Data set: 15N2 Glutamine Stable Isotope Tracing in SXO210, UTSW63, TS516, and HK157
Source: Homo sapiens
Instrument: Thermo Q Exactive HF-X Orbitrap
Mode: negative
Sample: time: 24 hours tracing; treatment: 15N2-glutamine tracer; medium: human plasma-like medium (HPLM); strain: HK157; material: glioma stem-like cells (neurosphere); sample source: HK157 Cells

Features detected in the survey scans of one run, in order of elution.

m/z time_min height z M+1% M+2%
164.012 8.50 8.1e5 - - -
351.013 8.50 6.1e5 1 10 -
218.067 8.50 1.9e5 - - -
128.010 8.50 1.8e5 - - -
433.016 8.50 1.2e5 - - -
346.993 8.50 1.0e5 - - -
164.513 8.50 7.9e4 - - -
280.958 8.50 4.9e4 - - -
335.902 8.50 4.8e4 - - -
119.011 8.50 4.8e4 - - -
286.917 8.50 4.1e4 - - -
74.962 8.50 4.0e4 - - -
110.025 8.50 3.8e4 - - -
339.928 8.50 3.7e4 - - -
146.000 8.50 3.5e4 - - -
231.018 8.52 5.3e5 1 5 -
210.932 8.52 4.2e5 - - -
366.987 8.52 3.0e5 1 16 9
258.921 8.52 2.8e5 - - -
215.068 8.52 1.4e5 - - -
448.990 8.52 1.1e5 - - -
220.887 8.52 6.8e4 - - -
280.104 8.52 5.9e4 - - -
196.983 8.52 4.8e4 - - -
344.959 8.52 4.7e4 - - -
380.906 8.52 4.6e4 - - -
318.922 8.52 4.4e4 - - -
155.947 8.52 4.4e4 - - -
260.918 8.52 4.3e4 - - -
302.891 8.52 4.0e4 - - -
335.035 8.52 3.7e4 - - -
456.858 8.52 3.5e4 - - -
116.972 8.53 2.9e5 - - -
313.053 8.53 2.1e5 - - -
232.979 8.53 1.3e5 - - -
102.064 8.53 1.1e5 - - -
257.925 8.53 1.0e5 - - -
246.981 8.53 8.1e4 - - -
259.921 8.53 6.3e4 - - -
344.006 8.53 6.2e4 - - -
236.919 8.53 5.1e4 - - -
302.948 8.53 5.1e4 - - -
330.919 8.53 5.0e4 - - -
316.880 8.53 4.9e4 - - -
119.947 8.53 4.7e4 - - -
223.020 8.53 4.5e4 - - -
350.041 8.53 3.9e4 - - -
337.899 8.53 3.8e4 - - -
292.892 8.53 3.7e4 - - -
418.902 8.53 3.7e4 - - -
108.902 8.53 3.5e4 - - -
302.100 8.53 3.5e4 - - -
154.947 8.55 4.0e5 - - -
232.925 8.55 2.5e5 - - -
92.928 8.55 1.8e5 - - -
173.957 8.55 1.6e5 - - -
286.912 8.55 1.2e5 - - -
235.954 8.55 1.2e5 - - -
174.955 8.55 1.0e5 - - -
276.932 8.55 7.8e4 - - -
288.909 8.55 7.3e4 - - -
308.099 8.55 4.6e4 - - -
362.907 8.55 3.7e4 - - -
209.934 8.57 1.1e5 - - -
168.032 8.57 5.3e4 - - -
130.957 8.57 5.0e4 - - -
233.924 8.57 4.8e4 - - -
325.070 8.57 4.6e4 - - -
204.913 8.57 4.4e4 - - -
396.866 8.57 3.5e4 - - -
231.062 8.59 1.9e5 - - -
145.051 8.59 1.5e5 - - -
165.058 8.59 9.8e4 - - -
170.046 8.59 8.7e4 - - -
508.006 8.59 4.5e4 - - -
119.059 8.59 4.3e4 - - -
529.988 8.59 4.2e4 - - -
168.995 8.59 4.0e4 - - -
144.067 8.61 1.9e5 - - -
492.032 8.61 6.9e4 - - -
423.978 8.61 5.3e4 - - -
470.050 8.61 5.2e4 - - -
360.972 8.61 4.9e4 - - -
93.035 8.61 4.2e4 - - -
514.014 8.61 4.0e4 - - -
247.094 8.61 3.9e4 - - -
380.991 8.61 3.7e4 - - -
295.967 8.63 3.7e5 - - -
217.989 8.63 3.7e5 - - -
258.039 8.63 3.0e5 - - -
281.031 8.63 2.8e5 - - -
318.987 8.63 2.0e5 - - -
466.014 8.63 1.1e5 - - -
217.083 8.63 1.0e5 - - -
239.017 8.63 8.8e4 - - -
99.045 8.63 8.4e4 - - -
140.008 8.63 7.9e4 - - -
384.835 8.63 7.8e4 - - -
321.963 8.63 7.5e4 - - -
400.990 8.63 7.0e4 - - -
